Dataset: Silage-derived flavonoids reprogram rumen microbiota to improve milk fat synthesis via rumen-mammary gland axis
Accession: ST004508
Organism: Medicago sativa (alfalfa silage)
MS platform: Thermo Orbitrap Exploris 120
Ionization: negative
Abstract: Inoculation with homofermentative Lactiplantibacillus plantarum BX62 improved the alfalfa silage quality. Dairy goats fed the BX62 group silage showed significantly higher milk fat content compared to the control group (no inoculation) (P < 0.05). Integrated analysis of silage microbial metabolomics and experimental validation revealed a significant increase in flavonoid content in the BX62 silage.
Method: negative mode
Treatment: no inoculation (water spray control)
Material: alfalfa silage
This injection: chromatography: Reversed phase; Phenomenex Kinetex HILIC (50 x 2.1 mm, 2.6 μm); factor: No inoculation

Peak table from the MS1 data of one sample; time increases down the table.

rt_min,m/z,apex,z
2.78,301.1180,7.6e6,1
2.78,119.0496,6.7e6,1
2.78,353.0988,6.4e6,1
2.78,247.1539,4.8e6,1
2.78,339.1026,4.2e6,1
2.78,473.1280,4.1e6,1
2.78,405.1900,4.0e6,1
2.78,203.0915,2.4e6,-
2.78,539.1647,2.0e6,1
2.78,247.0576,1.7e6,-
2.78,665.2437,1.6e6,-
2.78,72.9927,1.6e6,-
2.78,257.1018,1.4e6,-
2.78,663.2106,1.2e6,-
2.78,242.1023,1.1e6,-
2.78,311.1387,1.1e6,-
2.79,301.1642,7.0e6,1
2.79,195.1017,3.4e6,1
2.79,551.1748,2.2e6,1
2.79,488.1178,2.2e6,1
2.79,235.0600,1.6e6,-
2.79,407.2060,1.1e6,-
2.79,341.0862,5.8e6,1
2.79,227.0914,2.8e6,-
2.79,338.1707,2.2e6,1
2.79,835.2630,2.0e6,1
2.79,280.0813,1.9e6,-
2.79,339.1252,1.8e6,2
2.80,553.1541,2.4e6,1
2.80,425.0836,2.0e6,1
2.80,543.2055,9.6e5,-
2.80,917.3065,9.5e5,-
2.81,203.1277,5.3e6,1
2.81,217.1070,4.4e6,1
2.81,306.1366,2.4e6,-
2.81,311.1124,2.2e6,-
2.81,259.1173,2.2e6,-
2.81,609.1439,2.1e6,1
2.81,378.1569,1.9e6,-
2.81,189.1122,1.5e6,-
2.81,372.1427,1.4e6,-
2.81,193.9907,1.3e6,-
2.81,413.1072,3.7e6,1
2.81,801.1848,1.6e6,1
2.81,296.1124,1.1e6,-
2.81,989.1799,1.1e6,1
2.81,184.0971,1.0e6,-
2.82,509.0916,3.4e6,2
2.82,311.0758,2.2e6,-
2.82,71.0135,2.2e6,-
2.82,243.1590,1.5e6,-
2.82,605.2426,1.3e6,1
2.82,213.1122,1.1e6,-
2.83,443.1177,7.2e6,1
2.83,115.0031,6.1e6,-
2.83,368.1696,4.8e6,1
2.83,273.0869,4.5e6,-
2.83,151.0393,3.2e6,-
2.83,225.1484,1.8e6,-
2.83,285.1694,1.5e6,-
2.83,253.0523,1.1e6,-
2.83,347.0391,6.4e6,1
2.83,317.0287,4.3e6,1
2.83,181.0497,3.0e6,-
2.83,653.2048,2.4e6,1
2.83,502.1332,2.2e6,1
2.83,585.0860,2.1e6,-
2.83,555.0758,1.8e6,-
2.83,865.2736,1.8e6,-
2.84,279.1225,4.4e6,1
2.84,171.0654,3.4e6,-
2.84,393.1288,2.2e6,-
2.84,409.1959,1.9e6,-
2.84,137.0600,1.9e6,-
2.84,289.0008,1.4e6,-
2.84,434.1947,1.4e6,-
2.84,609.1793,1.1e6,-
2.84,127.0758,1.1e6,-
2.84,179.0704,9.9e5,-
2.84,574.2116,9.4e5,-
2.84,685.1379,7.7e6,1
2.84,233.1019,4.2e6,1
2.84,340.0779,2.6e6,2
2.84,203.1051,1.6e6,-
2.84,515.1645,1.1e6,-
2.85,305.1126,7.1e6,1
2.85,263.1487,4.6e6,1
2.85,387.1062,3.8e6,1
2.85,551.2478,2.3e6,1
2.85,623.2315,1.9e6,-
2.85,436.0810,1.9e6,2
2.85,317.1136,1.5e6,-
2.85,165.0741,1.3e6,-
2.85,377.1342,1.2e6,-
2.85,712.1839,1.1e6,-
2.86,445.2057,5.3e6,1
2.86,251.0548,5.2e6,1
2.86,467.2016,3.7e6,1
2.86,697.2316,2.5e6,1
2.86,588.3001,2.2e6,1
2.86,797.1572,2.1e6,1
2.86,791.2369,2.1e6,1
2.86,421.1628,2.0e6,-
2.86,529.1820,1.6e6,-
2.86,484.2526,1.6e6,-
2.86,895.1899,1.6e6,1
2.86,292.0815,1.5e6,-
2.86,480.1854,1.5e6,-
2.86,184.0759,1.2e6,-
2.86,333.1079,1.2e6,-
2.86,463.1595,1.1e6,-
2.86,454.1699,1.1e6,-
2.86,359.1336,1.1e6,-
2.86,418.2059,1.0e6,-
2.86,461.1067,7.3e6,1
2.86,348.1468,5.5e6,1
2.86,297.0966,4.1e6,1
2.86,277.1280,1.9e6,-
2.86,735.2510,1.6e6,-
2.86,451.1583,1.3e6,-
2.86,121.0652,1.2e6,-
2.86,224.0554,1.0e6,-
2.86,421.0429,1.0e6,-
2.87,227.1277,7.3e6,1
2.87,209.0444,5.7e6,1
2.87,245.1381,5.6e6,-
2.87,419.1325,3.3e6,1
2.87,186.1125,2.7e6,-
2.87,737.1888,1.6e6,-
2.87,507.1477,1.6e6,-
2.87,238.0839,1.5e6,-
2.87,433.1115,1.3e6,-
2.87,417.1531,1.2e6,-
2.87,389.1951,9.5e5,-
2.88,314.1131,7.8e6,1
2.88,479.0811,5.7e6,2
2.88,340.0603,1.9e6,2
2.88,478.1806,1.2e6,-
2.88,579.2059,1.2e6,-
2.88,541.2053,1.1e6,-
2.88,363.1280,9.6e5,-
2.88,445.1116,5.5e6,1
2.88,421.1476,3.8e6,-
2.88,521.1643,2.5e6,-
2.88,327.1220,2.1e6,-
2.88,361.1271,1.8e6,-
2.88,274.1282,1.3e6,-
2.88,523.2164,1.1e6,-
2.88,513.1754,1.1e6,-
2.88,393.1157,9.9e5,-
2.89,340.1382,3.8e6,1
2.89,355.1015,3.4e6,1
2.89,799.3789,3.3e6,1
2.89,453.0447,1.8e6,-
2.89,413.1198,1.7e6,-
2.89,362.1193,1.4e6,-
2.89,681.1279,1.4e6,-
2.89,435.2007,1.1e6,-
2.89,578.2589,9.7e5,-
2.89,247.1538,4.4e6,-
2.89,317.1017,3.3e6,-
2.89,294.0968,2.2e6,-
2.89,214.1075,1.6e6,-
2.89,639.1528,1.5e6,-
2.89,663.2846,1.2e6,-
2.89,561.1795,1.0e6,-
2.89,763.2784,9.6e5,-
2.90,136.0524,3.1e6,-
2.90,215.1276,2.2e6,-
2.90,411.1194,2.0e6,-
2.90,327.1545,1.9e6,-
2.90,355.0783,1.5e6,-
2.90,231.0419,1.5e6,-
2.90,302.1229,1.2e6,-
2.90,540.1961,9.9e5,-
2.90,89.0254,9.6e5,-
2.91,350.1624,7.4e6,1
2.91,325.0914,5.5e6,1
2.91,419.2053,3.3e6,1
2.91,492.1968,2.3e6,-
2.91,358.1969,1.7e6,-
2.91,554.1752,1.7e6,-
2.91,592.2371,1.5e6,-
2.91,261.1330,1.2e6,-
2.91,555.1843,1.7e6,-
2.91,527.1283,1.6e6,-
2.91,723.2270,1.2e6,1
2.91,341.1011,1.2e6,-
2.91,277.1641,1.1e6,-
2.92,233.1383,5.5e6,1
2.92,695.2540,4.6e6,1
2.92,669.1997,3.5e6,1
2.92,244.1179,3.3e6,-
2.92,417.1169,2.2e6,1
2.92,327.1433,1.4e6,-
2.92,621.1758,1.3e6,-
2.92,191.0342,1.3e6,-
2.92,763.2052,1.3e6,-
2.92,452.1175,1.3e6,-
2.92,359.1233,1.2e6,-
